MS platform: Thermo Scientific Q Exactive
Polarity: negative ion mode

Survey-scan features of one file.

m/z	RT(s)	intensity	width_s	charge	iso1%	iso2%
111.009	247	4.1e4	15	-	-	-
136.077	247	4.0e4	10	-	-	-
108.057	247	3.7e4	9	-	-	-
71.014	248	1.4e5	107	-	-	-
222.011	248	1.2e5	78	-	-	-
844.564	248	1.0e5	7	1	40	-
816.533	248	9.9e4	7	1	42	-
169.007	250	1.1e5	72	-	-	-
342.080	250	1.0e5	7	-	-	-
868.608	250	6.3e4	7	-	-	-
840.578	250	6.1e4	7	-	-	-
194.906	250	5.3e4	18	-	-	-
209.934	250	4.4e4	18	-	-	-
99.009	250	4.1e4	25	-	-	-
263.098	250	3.6e4	73	-	-	-
116.004	251	1.9e5	62	-	-	-
193.108	251	5.6e4	7	-	-	-
76.970	253	2.1e5	25	-	-	-
187.051	253	1.6e5	9	-	-	-
135.895	253	1.6e5	16	-	-	-
95.980	253	1.1e5	22	-	-	-
172.958	253	6.2e4	28	-	-	-
792.532	253	5.6e4	10	1	39	-
137.892	253	5.5e4	13	-	-	-
74.962	253	4.1e4	20	-	-	-
208.935	254	3.9e5	23	-	-	-
210.932	254	1.5e5	16	-	-	-
118.001	254	1.4e5	60	-	-	-
96.977	254	6.9e4	22	-	-	-
250.982	254	6.0e4	18	-	-	-
314.906	254	4.7e4	22	-	-	-
92.899	254	4.5e4	21	-	-	-
115.004	254	4.3e4	35	-	-	-
173.004	256	2.0e5	65	-	-	-
172.088	256	1.8e5	40	-	-	-
276.932	256	1.3e5	18	-	-	-
252.942	256	1.1e5	38	-	-	-
152.884	256	9.0e4	15	-	-	-
150.887	256	8.5e4	15	-	-	-
226.005	256	6.6e4	72	-	-	-
166.984	256	4.0e4	48	-	-	-
330.919	257	4.3e5	16	1	20	37
181.062	257	3.1e5	7	-	-	-
258.921	257	2.5e5	18	-	-	-
179.038	257	2.1e5	57	-	-	-
276.978	257	1.3e5	18	1	14	40
329.923	257	1.1e5	18	-	-	-
130.996	257	1.1e5	37	-	-	-
171.004	257	1.0e5	72	-	-	-
110.899	257	9.2e4	54	-	-	-
257.925	257	7.2e4	16	-	-	-
220.971	257	4.7e4	37	-	-	-
300.968	257	4.5e4	13	-	-	-
92.957	257	4.4e4	89	-	-	-
259.921	257	4.3e4	16	-	-	-
254.052	257	3.7e4	40	-	-	-
98.967	259	2.6e5	48	-	-	-
128.999	259	1.7e5	35	-	-	-
80.965	259	1.6e5	136	-	-	-
108.902	259	1.4e5	48	-	-	-
224.008	259	1.4e5	81	-	-	-
99.008	259	6.1e4	47	-	-	-
78.986	259	5.1e4	10	-	-	-
182.003	259	5.1e4	105	-	-	-
184.000	259	4.6e4	121	-	-	-
96.009	259	4.4e4	153	-	-	-
254.939	259	4.1e4	53	-	-	-
92.957	259	4.0e4	9	-	-	-
219.176	260	3.9e5	149	1	15	-
158.127	260	6.5e4	51	-	-	-
174.964	260	5.6e4	66	-	-	-
237.003	260	4.3e4	137	-	-	-
531.124	263	1.5e5	10	1	21	98
406.427	263	8.0e4	9	-	-	-
478.121	263	6.0e4	9	-	-	-
378.137	263	4.7e4	9	-	-	-
442.145	265	1.4e5	10	1	22	29
252.055	265	1.1e5	41	-	-	-
405.906	265	8.6e4	10	-	-	-
586.125	265	6.8e4	9	-	-	-
535.118	265	5.5e4	10	-	-	-
480.118	265	5.1e4	9	-	-	-
584.128	265	5.0e4	9	-	-	-
216.078	268	1.4e5	41	-	-	-
118.970	268	3.9e4	102	-	-	-
91.030	269	5.5e4	15	-	-	-
132.057	269	4.8e4	56	-	-	-
134.036	269	3.8e4	21	-	-	-
124.052	272	2.2e5	12	-	-	-
241.039	276	6.9e4	9	-	-	-
120.057	276	4.1e4	53	-	-	-
205.062	278	3.9e5	9	1	9	-
187.051	278	1.1e5	10	-	-	-
148.041	279	3.5e5	149	-	-	-
202.929	279	4.5e4	105	-	-	-
109.041	282	1.9e5	43	-	-	-
136.040	287	6.6e4	22	-	-	-
158.046	291	2.6e5	12	-	-	-
283.084	293	5.2e4	31	-	-	-
335.126	295	1.8e5	24	1	18	-
